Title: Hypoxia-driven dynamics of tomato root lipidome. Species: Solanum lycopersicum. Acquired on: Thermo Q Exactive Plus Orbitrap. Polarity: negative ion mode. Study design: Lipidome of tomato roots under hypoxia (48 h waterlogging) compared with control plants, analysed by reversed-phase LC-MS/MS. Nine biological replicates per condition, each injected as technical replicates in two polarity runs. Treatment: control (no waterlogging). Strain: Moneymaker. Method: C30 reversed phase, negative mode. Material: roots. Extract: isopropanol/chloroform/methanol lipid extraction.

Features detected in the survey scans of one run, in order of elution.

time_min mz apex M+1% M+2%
15.42 132.9221 2.1e6 - -
15.47 132.9221 2.2e6 - -
15.47 258.9005 8.0e5 - -
15.48 100.9321 1.3e6 - -
15.48 116.9194 7.2e5 - -
15.51 226.9779 8.2e5 5 -
15.56 100.9321 1.3e6 - -
15.62 116.9196 6.2e5 - -
15.72 742.5391 3.4e6 45 11
15.80 117.9349 6.1e5 - -
15.84 132.9221 2.8e6 1 -
15.89 132.9221 2.7e6 - -
15.95 132.9221 2.5e6 - -
15.98 132.9221 2.8e6 - -
16.00 116.9195 8.0e5 - -
16.08 116.9195 8.3e5 - -
16.14 132.9221 3.0e6 - -
16.14 116.9194 1.0e6 8 -
16.14 117.9349 6.3e5 - -
16.20 117.9349 6.5e5 - -
16.23 814.5601 7.1e5 - -
16.26 158.9743 1.0e7 - -
16.33 100.9321 2.0e6 - -
16.33 116.9194 1.1e6 - -
16.36 116.9197 9.1e5 - -
16.37 100.9321 1.9e6 - -
16.42 132.9221 3.1e6 - -
16.42 117.9349 6.9e5 - -
16.51 117.9349 6.7e5 - -
16.55 116.9196 8.6e5 - -
16.59 768.5546 6.4e5 48 -
16.73 116.9195 8.5e5 - -
16.80 132.9221 2.8e6 - -
16.88 116.9194 8.3e5 - -
16.95 100.9321 1.5e6 - -
16.96 132.9221 2.5e6 - -
16.97 134.8933 8.2e5 - -
17.04 132.9221 2.3e6 - -
17.09 932.6748 6.2e5 63 24
17.11 116.9196 6.6e5 - -
17.15 116.9195 7.9e5 - -
17.17 132.9221 2.8e6 - -
17.20 116.9194 9.8e5 - -
17.22 132.9221 3.1e6 - -
17.26 116.9194 1.0e6 - -
17.27 117.9349 6.9e5 - -
17.29 132.9221 3.0e6 - -
17.29 100.9321 1.9e6 - -
17.33 117.9349 6.2e5 - -
17.35 116.9195 7.7e5 - -
17.44 132.9221 2.1e6 - -
17.44 858.6226 6.0e5 51 16
17.44 113.9874 5.8e5 - -
17.50 116.9195 6.8e5 - -
17.62 132.9221 2.8e6 - -
17.64 116.9195 8.6e5 - -
17.64 117.9349 5.9e5 - -
17.66 765.5284 8.2e5 50 13
17.67 651.5355 5.6e6 46 11
17.67 132.9221 2.6e6 - -
17.68 117.9349 5.9e5 - -
17.70 116.9195 7.3e5 - -
17.76 132.9221 2.5e6 - -
17.76 258.9005 1.1e6 - -
17.77 134.8933 6.2e5 - -
17.83 132.9221 2.3e6 - -
17.87 158.9743 1.0e7 - -
17.87 132.9221 3.0e6 - -
17.87 117.9349 6.6e5 - -
17.89 116.9196 8.1e5 - -
17.97 116.9195 7.5e5 - -
17.98 770.5702 2.2e6 47 -
18.05 132.9221 2.3e6 - -
18.13 117.9349 7.0e5 - -
18.14 132.9221 3.1e6 - -
18.14 116.9195 9.4e5 - -
18.15 100.9321 1.9e6 - -
18.16 117.9349 7.1e5 - -
18.20 116.9196 9.0e5 - -
18.32 100.9321 2.0e6 - -
18.33 117.9349 7.2e5 - -
18.47 158.9743 1.0e7 - -
18.47 132.9221 3.0e6 - -
18.48 842.5912 1.2e6 51 14
18.53 116.9195 8.2e5 - -
18.53 132.9221 2.7e6 - -
18.66 116.9196 8.2e5 - -
18.68 132.9221 2.9e6 - -
18.82 117.9349 6.9e5 - -
18.84 132.9221 3.2e6 - -
18.84 113.9875 5.9e5 - -
18.89 796.5860 1.3e6 45 14
18.92 132.9221 3.1e6 - -
18.96 116.9195 9.5e5 - -
18.99 132.9221 3.3e6 - -
19.01 145.9224 9.5e5 - -
19.02 117.9349 7.6e5 - -
19.03 116.9195 9.8e5 - -
19.08 116.9196 9.0e5 - -
19.16 784.5860 9.1e5 48 15
